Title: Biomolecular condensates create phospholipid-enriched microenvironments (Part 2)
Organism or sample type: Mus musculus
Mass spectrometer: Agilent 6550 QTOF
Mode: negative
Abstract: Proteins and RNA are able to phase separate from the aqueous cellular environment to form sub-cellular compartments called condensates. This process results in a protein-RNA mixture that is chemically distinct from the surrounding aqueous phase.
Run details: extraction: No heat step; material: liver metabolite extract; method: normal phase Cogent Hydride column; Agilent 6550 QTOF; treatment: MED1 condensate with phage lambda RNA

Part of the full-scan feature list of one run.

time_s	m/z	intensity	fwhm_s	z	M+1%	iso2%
1377	614.852	1.6e4	86	1	62	-
1377	557.866	1.6e4	82	-	-	-
1377	552.863	1.6e4	71	-	-	-
1377	492.369	1.5e4	68	-	-	-
1377	493.369	1.0e4	37	-	-	-
1377	583.345	9.7e3	31	-	-	-
1377	235.923	8.1e3	21	-	-	-
1377	551.863	7.8e3	12	-	-	-
1377	457.366	7.4e3	7	-	-	-
1378	647.826	3.2e4	96	-	-	-
1378	664.837	2.2e4	70	-	-	-
1378	794.807	1.8e4	78	-	-	-
1378	438.882	1.6e4	72	-	-	-
1378	511.913	1.5e4	94	-	-	-
1378	375.396	1.5e4	66	-	-	-
1378	422.919	1.5e4	88	-	-	-
1378	410.935	1.4e4	80	-	-	-
1378	480.369	1.3e4	43	-	-	-
1378	663.839	1.3e4	69	-	-	-
1378	646.830	1.3e4	72	-	-	-
1378	592.851	1.2e4	56	-	-	-
1378	812.811	1.2e4	65	-	-	-
1378	470.367	9.7e3	25	-	-	-
1378	388.395	9.5e3	37	-	-	-
1378	718.827	9.2e3	33	-	-	-
1378	874.782	7.9e3	18	-	-	-
1378	464.924	7.7e3	18	-	-	-
1378	604.862	2.4e4	94	-	-	-
1378	466.870	2.3e4	86	-	-	-
1378	705.845	2.0e4	99	-	-	-
1378	496.902	2.0e4	93	-	-	-
1378	509.879	1.9e4	99	-	-	-
1378	708.836	1.7e4	85	-	-	-
1378	680.846	1.6e4	79	-	-	-
1378	600.874	1.5e4	83	-	-	-
1378	465.873	1.5e4	77	-	-	-
1378	559.865	1.5e4	72	-	-	-
1378	544.356	1.2e4	59	-	-	-
1378	704.846	1.2e4	62	-	-	-
1378	294.944	1.1e4	73	-	-	-
1378	500.376	1.0e4	31	-	-	-
1378	457.881	9.0e3	35	-	-	-
1378	918.783	8.2e3	22	-	-	-
1378	700.819	8.0e3	21	-	-	-
1378	612.355	8.0e3	9	-	-	-
1378	547.852	7.7e3	18	-	-	-
1378	574.864	7.1e3	13	-	-	-
1378	199.954	7.0e3	14	-	-	-
1378	761.309	6.9e3	8	-	-	-
1378	614.352	6.5e3	6	-	-	-
1380	363.933	3.5e4	148	-	-	-
1380	438.929	2.9e4	136	-	-	-
1380	306.962	2.3e4	106	-	-	-
1380	606.862	2.1e4	88	-	-	-
1380	285.961	2.1e4	66	-	-	-
1380	649.823	2.0e4	72	-	-	-
1380	553.361	1.8e4	69	-	-	-
1380	157.001	1.6e4	102	-	-	-
1380	710.836	1.6e4	76	-	-	-
1380	291.948	1.3e4	81	-	-	-
1380	771.806	1.3e4	63	1	68	-
1380	900.777	1.2e4	62	-	-	-
1380	414.878	1.1e4	61	-	-	-
1380	155.948	1.1e4	66	-	-	-
1380	753.801	9.3e3	27	-	-	-
1380	669.831	8.9e3	33	-	-	-
1380	670.835	7.7e3	9	-	-	-
1380	201.990	7.6e3	22	-	-	-
1380	687.824	7.5e3	13	-	-	-
1380	568.854	6.9e3	9	-	-	-
1380	666.832	4.0e4	130	1	53	-
1380	168.964	3.2e4	165	-	-	-
1380	500.889	3.1e4	115	-	-	-
1380	187.974	2.9e4	144	-	-	-
1380	605.861	2.4e4	87	-	-	-
1380	558.863	2.2e4	95	-	-	-
1380	576.872	2.0e4	99	-	-	-
1380	397.867	1.5e4	65	-	-	-
1380	518.852	1.3e4	65	-	-	-
1380	197.958	1.3e4	83	-	-	-
1380	662.837	1.2e4	70	-	-	-
1380	524.891	9.2e3	66	-	-	-
1380	799.800	8.9e3	29	-	-	-
1380	622.830	8.9e3	23	-	-	-
1380	565.858	8.8e3	40	-	-	-
1380	170.019	8.5e3	10	-	-	-
1382	378.913	4.4e4	139	-	-	-
1382	665.835	3.7e4	112	-	-	-
1382	361.899	3.2e4	128	-	-	-
1382	603.867	2.6e4	106	-	-	-
1382	311.903	2.3e4	119	-	-	-
1382	381.978	2.2e4	102	-	-	-
1382	492.869	1.6e4	72	-	-	-
1382	679.848	1.3e4	70	-	-	-
1382	616.880	1.3e4	80	-	-	-
1382	809.818	1.2e4	72	-	-	-
1382	530.873	1.0e4	57	-	-	-
1382	681.844	9.7e3	30	-	-	-
1382	213.970	8.8e3	22	-	-	-
1382	134.993	8.4e3	23	-	-	-
1382	448.388	7.9e3	19	-	-	-
1382	347.935	7.8e3	20	-	-	-
1382	808.818	7.3e3	13	-	-	-
1382	412.884	6.5e3	8	-	-	-
1382	672.831	6.3e3	6	-	-	-
1382	628.863	6.2e3	5	-	-	-
1382	173.958	4.2e4	228	-	-	-
1382	512.910	2.5e4	116	-	-	-
1382	709.835	1.8e4	81	-	-	-
1382	306.910	1.7e4	82	-	-	-
1382	419.920	1.6e4	97	-	-	-
1382	657.837	1.3e4	60	2	68	-
1382	615.885	1.1e4	24	-	-	-
1382	572.861	7.0e3	15	-	-	-
1383	442.872	4.4e4	155	-	-	-
1383	285.989	3.1e4	81	-	-	-
1383	378.944	2.5e4	117	-	-	-
1383	277.932	1.9e4	99	-	-	-
1383	542.855	1.5e4	71	-	-	-
1383	508.881	1.2e4	73	-	-	-
1383	511.876	9.5e3	67	-	-	-
1383	793.809	8.0e3	18	-	-	-
1383	274.969	7.9e3	10	-	-	-
1383	488.374	7.4e3	16	-	-	-
1384	274.935	4.5e4	195	-	-	-
1384	293.892	3.2e4	158	-	-	-
1384	426.907	1.3e4	26	-	-	-
1384	404.907	1.1e4	77	-	-	-
1384	398.865	1.0e4	31	-	-	-
1384	901.776	8.6e3	32	-	-	-
1384	581.939	7.6e3	19	-	-	-
1384	630.858	6.9e3	12	-	-	-
1384	447.890	6.6e3	8	-	-	-
1384	766.812	5.9e3	8	-	-	-
1385	232.980	3.3e4	160	-	-	-
1385	690.834	3.0e4	106	-	-	-
1385	397.912	1.3e4	27	-	-	-
1385	502.883	1.1e4	52	-	-	-
1385	607.862	1.0e4	41	-	-	-
1385	513.908	1.0e4	54	-	-	-
1386	601.872	3.7e4	133	-	-	-
1386	420.918	2.2e4	114	1	37	-
1386	332.914	1.8e4	102	-	-	-
1386	542.902	1.6e4	98	-	-	-
1386	707.840	1.5e4	87	-	-	-
1386	529.886	1.2e4	83	-	-	-
1386	585.862	1.2e4	68	-	-	-
1386	470.873	8.8e3	6	-	-	-
1386	815.809	8.6e3	20	-	-	-
1386	917.785	8.4e3	32	-	-	-
1386	532.356	7.8e3	19	-	-	-
1386	436.935	7.6e3	13	-	-	-
1386	340.897	7.6e3	17	-	-	-
1386	156.946	7.3e3	19	-	-	-
1386	621.835	6.9e3	15	-	-	-
1387	365.930	3.9e4	155	-	-	-
1387	287.955	1.7e4	96	-	-	-
1387	604.350	8.9e3	32	-	-	-
1387	611.856	8.7e3	25	-	-	-
1387	584.853	7.6e3	20	-	-	-
1387	109.997	7.0e3	7	-	-	-
1388	405.904	3.0e4	130	-	-	-
1388	527.890	2.2e4	114	-	-	-
1388	510.877	1.8e4	98	-	-	-
1388	314.056	1.2e4	71	-	-	-
1388	486.377	7.0e3	11	-	-	-
1389	260.956	4.3e4	160	-	-	-
1389	612.855	1.4e4	71	-	-	-
1389	354.909	9.4e3	36	-	-	-
1390	406.903	3.8e4	169	-	-	-
1391	395.870	1.5e4	33	-	-	-
1391	200.953	1.2e4	81	-	-	-
1391	439.926	1.2e4	5	-	-	-
1391	422.951	1.1e4	77	-	-	-
1392	136.992	1.8e4	109	-	-	-
1392	388.894	1.0e4	49	-	-	-
1392	90.986	9.7e3	76	-	-	-
1392	767.813	6.7e3	10	-	-	-
1394	426.903	1.3e4	62	-	-	-
1394	397.399	8.2e3	23	-	-	-
1395	353.393	9.0e3	27	-	-	-
1398	448.893	1.0e4	4	-	-	-
1398	317.046	8.5e3	30	-	-	-
1399	450.386	8.4e3	5	-	-	-
1400	261.109	7.5e3	13	-	-	-
1400	163.988	6.6e3	7	-	-	-
1403	407.903	1.6e4	97	-	-	-
1403	760.810	7.7e3	14	-	-	-
1404	439.926	1.2e4	51	-	-	-
1404	793.809	7.3e3	10	-	-	-
1407	242.963	1.1e4	24	-	-	-
1407	543.897	9.6e3	47	-	-	-
1407	473.033	7.2e3	8	-	-	-
1407	500.376	6.9e3	9	-	-	-
1408	898.780	6.8e3	9	-	-	-
1409	448.887	9.6e3	7	-	-	-
1409	718.827	8.5e3	4	-	-	-
1410	96.977	9.6e3	35	-	-	-
1410	709.322	7.6e3	9	-	-	-
1411	272.089	7.1e3	10	-	-	-
1414	450.908	1.5e4	97	-	-	-
1414	339.925	8.3e3	55	-	-	-
1414	376.395	7.1e3	9	-	-	-
1416	437.932	2.0e4	105	-	-	-
1416	317.046	8.3e3	31	-	-	-
1418	487.050	1.5e4	91	-	-	-
1418	463.924	6.5e3	5	-	-	-
1419	632.860	1.0e4	74	-	-	-
1419	397.916	9.9e3	36	-	-	-
1420	526.892	1.0e4	74	-	-	-
1421	215.068	4.0e4	116	-	-	-
1421	246.995	1.1e4	17	-	-	-
1421	174.041	7.2e3	16	-	-	-
1423	341.003	1.4e4	88	-	-	-
1423	115.921	8.2e3	23	-	-	-
1423	201.990	7.0e3	5	-	-	-
1425	330.920	3.4e4	172	-	-	-
1425	318.942	1.7e4	103	-	-	-
1425	541.905	1.4e4	90	-	-	-
1425	42.002	9.5e3	76	-	-	-
1425	272.089	9.0e3	24	-	-	-
1426	1034.991	1.6e4	89	-	-	-
1426	261.109	8.8e3	16	-	-	-
1426	530.881	8.3e3	20	-	-	-
1426	980.015	8.2e3	23	-	-	-
1427	331.918	1.1e4	78	-	-	-
1427	689.835	7.7e3	6	-	-	-
1429	331.959	7.1e3	8	-	-	-
1430	211.974	1.4e4	94	-	-	-
1431	233.078	3.0e4	103	-	-	-
1432	198.955	4.3e4	337	-	-	-
1433	343.004	1.7e4	92	-	-	-
1433	163.988	8.2e3	28	-	-	-
1433	95.980	7.0e3	8	-	-	-
1434	423.917	3.2e4	154	-	-	-
1434	452.944	9.3e3	75	-	-	-
1435	528.887	2.6e4	124	-	-	-
1435	505.061	9.8e3	70	-	-	-
1436	300.937	9.5e3	75	-	-	-
1436	463.926	7.6e3	16	-	-	-
1436	513.910	7.4e3	12	-	-	-
1437	345.999	3.9e4	187	-	-	-
1437	344.940	2.5e4	66	-	-	-
1437	168.989	1.3e4	72	-	-	-
1437	261.110	8.8e3	11	-	-	-
1438	330.960	2.8e4	155	-	-	-
1438	134.993	1.0e4	43	-	-	-
1440	303.929	3.0e4	163	-	-	-
1441	395.870	9.0e3	6	-	-	-
1442	285.983	2.7e4	90	-	-	-
1442	464.924	9.9e3	32	-	-	-
1443	317.945	2.4e4	137	-	-	-
1443	255.982	8.8e3	7	-	-	-
1444	449.903	1.4e4	89	-	-	-
1445	359.955	1.6e4	95	-	-	-
1445	246.995	1.1e4	7	-	-	-
1445	214.968	9.9e3	77	-	-	-
1445	347.936	9.3e3	39	-	-	-
1446	226.988	2.2e4	209	-	-	-
1446	335.047	1.3e4	78	-	-	-
1448	360.951	2.2e4	139	-	-	-
1448	390.939	9.6e3	39	-	-	-
1449	345.939	2.5e4	174	-	-	-
1450	346.936	3.5e4	185	-	-	-
1451	61.017	1.5e4	102	-	-	-
1451	162.983	1.1e4	71	-	-	-
1457	120.977	1.4e4	93	-	-	-
1461	256.978	1.8e4	111	-	-	-
1461	300.977	1.5e4	103	-	-	-
1462	329.964	1.5e4	96	-	-	-
1464	244.984	1.6e4	106	-	-	-
1496	262.069	3.0e4	133	-	-	-
1505	289.282	2.4e4	14	-	-	-
1512	294.091	3.2e4	109	-	-	-
1519	200.990	1.7e4	11	-	-	-
1523	256.978	1.7e4	55	-	-	-
1529	137.992	2.1e4	216	-	-	-
1531	120.977	1.5e4	44	-	-	-
1536	167.019	1.9e4	69	-	-	-
1541	123.012	1.4e4	9	-	-	-
1546	152.007	2.2e4	196	-	-	-
1546	270.994	1.4e4	30	-	-	-
1550	289.274	1.5e4	21	-	-	-
1554	123.012	1.2e4	19	-	-	-
1563	192.020	1.0e4	11	-	-	-
1564	312.969	1.2e4	22	-	-	-
1564	311.969	9.7e3	16	-	-	-
1565	163.988	2.4e4	55	-	-	-
1566	276.996	8.9e3	16	-	-	-
1567	178.004	2.3e4	45	-	-	-
1567	254.994	1.0e4	20	-	-	-
1569	335.047	3.2e4	53	-	-	-
1569	224.008	7.5e3	12	-	-	-
1570	193.017	1.8e4	31	-	-	-
1570	225.004	9.9e3	17	-	-	-
1570	325.985	8.0e3	12	-	-	-
1571	357.029	1.1e4	12	-	-	-
1571	209.992	1.0e4	17	-	-	-
1571	268.015	9.3e3	13	-	-	-
1571	165.985	7.2e3	10	-	-	-
1572	252.003	2.5e4	25	-	-	-
1572	340.014	2.5e4	13	-	-	-
1572	207.995	2.3e4	29	-	-	-
1572	210.988	1.3e4	22	-	-	-
1572	649.119	8.4e3	7	-	-	-
1572	294.016	5.9e3	9	-	-	-
1573	208.992	3.2e4	37	-	-	-
1573	605.156	3.0e4	13	1	26	-
1573	627.137	1.9e4	12	-	-	-
1573	341.010	1.7e4	20	-	-	-
1573	251.006	1.2e4	17	-	-	-
1573	253.999	1.0e4	14	-	-	-
1573	206.999	8.1e3	14	-	-	-
1573	405.095	5.6e3	5	-	-	-
1574	297.006	2.9e4	25	1	23	21
1574	182.965	9.7e3	14	-	-	-
1574	322.006	8.6e3	10	-	-	-
1574	133.010	7.5e3	13	-	-	-
1574	321.008	6.8e3	7	-	-	-
1575	252.999	3.1e4	31	-	-	-
1575	355.028	1.9e4	12	-	-	-
1575	339.019	1.5e4	15	-	-	-
1575	278.995	7.4e3	11	-	-	-
1575	366.013	7.3e3	8	-	-	-
1575	338.022	7.2e3	7	-	-	-
1575	323.003	6.9e3	9	-	-	-
1575	380.029	4.9e3	4	-	-	-
1576	354.031	2.4e4	14	-	-	-
1576	223.008	2.2e4	32	-	-	-
1576	353.034	1.5e4	15	-	-	-
1576	643.111	1.4e4	5	-	-	-
1576	147.031	1.2e4	11	-	-	-
1576	118.037	8.0e3	10	-	-	-
1576	269.009	7.6e3	13	-	-	-
1576	373.003	7.2e3	5	-	-	-
1576	288.034	6.6e3	6	-	-	-
1576	337.018	6.0e3	7	-	-	-
1576	336.022	5.3e3	6	-	-	-
1576	365.017	5.3e3	4	-	-	-
1576	207.046	5.2e3	5	-	-	-
1576	171.076	4.8e3	6	-	-	-
1577	131.014	4.4e4	12	-	-	-
1577	311.021	3.6e4	19	1	19	-
1577	296.009	3.4e4	22	-	-	-
1577	304.052	2.7e4	8	-	-	-
1577	42.002	2.4e4	37	-	-	-
1577	309.028	2.2e4	16	-	-	-
1577	351.023	1.9e4	6	-	-	-
1577	295.012	1.8e4	22	-	-	-
1577	151.021	1.8e4	10	-	-	-
1577	238.037	1.5e4	10	-	-	-
1577	621.130	1.4e4	6	-	-	-
1577	162.044	1.3e4	13	-	-	-
1577	177.012	1.2e4	10	-	-	-
1577	150.024	1.2e4	11	-	-	-
1577	129.021	9.8e3	8	-	-	-
1577	303.056	8.8e3	6	-	-	-
1577	277.999	7.3e3	10	-	-	-
1577	352.036	7.3e3	6	-	-	-
1577	308.039	7.2e3	7	-	-	-
1577	188.040	4.6e3	4	-	-	-
1578	174.024	4.4e4	9	-	-	-
1578	310.025	4.3e4	18	-	-	-
1578	148.028	3.9e4	12	-	-	-
1578	267.014	3.4e4	23	-	-	-
1578	130.018	3.4e4	13	-	-	-
1578	266.018	3.3e4	18	-	-	-
1578	195.027	2.9e4	11	-	-	-
1578	194.031	2.7e4	11	-	-	-
1578	233.045	2.5e4	15	-	-	-
1578	232.048	2.4e4	13	-	-	-
1578	192.034	2.4e4	13	-	-	-
1578	173.027	2.0e4	10	-	-	-
1578	237.038	1.9e4	8	-	-	-
1578	222.011	1.8e4	27	-	-	-
1578	259.049	1.5e4	9	-	-	-
1578	142.020	1.3e4	26	-	-	-
1578	239.032	1.2e4	12	-	-	-
1578	176.021	1.1e4	9	-	-	-
1578	276.054	9.2e3	7	-	-	-
1578	231.051	8.7e3	8	-	-	-
1578	277.051	8.3e3	8	-	-	-
1578	132.014	6.6e3	8	-	-	-
1578	280.046	5.8e3	4	-	-	-
1578	190.038	5.7e3	6	-	-	-
1578	275.058	5.6e3	7	-	-	-
1578	177.056	5.3e3	4	-	-	-
1578	161.047	5.0e3	4	-	-	-
1579	236.042	1.5e4	8	-	-	-
1579	235.043	9.9e3	5	-	-	-
1579	659.085	8.8e3	5	-	-	-
1579	215.042	8.7e3	7	-	-	-
1579	172.030	6.2e3	8	-	-	-
1580	230.989	5.6e3	9	-	-	-
1583	744.853	3.2e4	5	-	-	-
1583	452.921	3.2e4	5	-	-	-
1583	354.944	3.2e4	5	-	-	-
1583	550.898	2.4e4	5	-	-	-
1583	648.874	2.2e4	5	-	-	-
1583	436.978	1.9e4	6	1	39	46
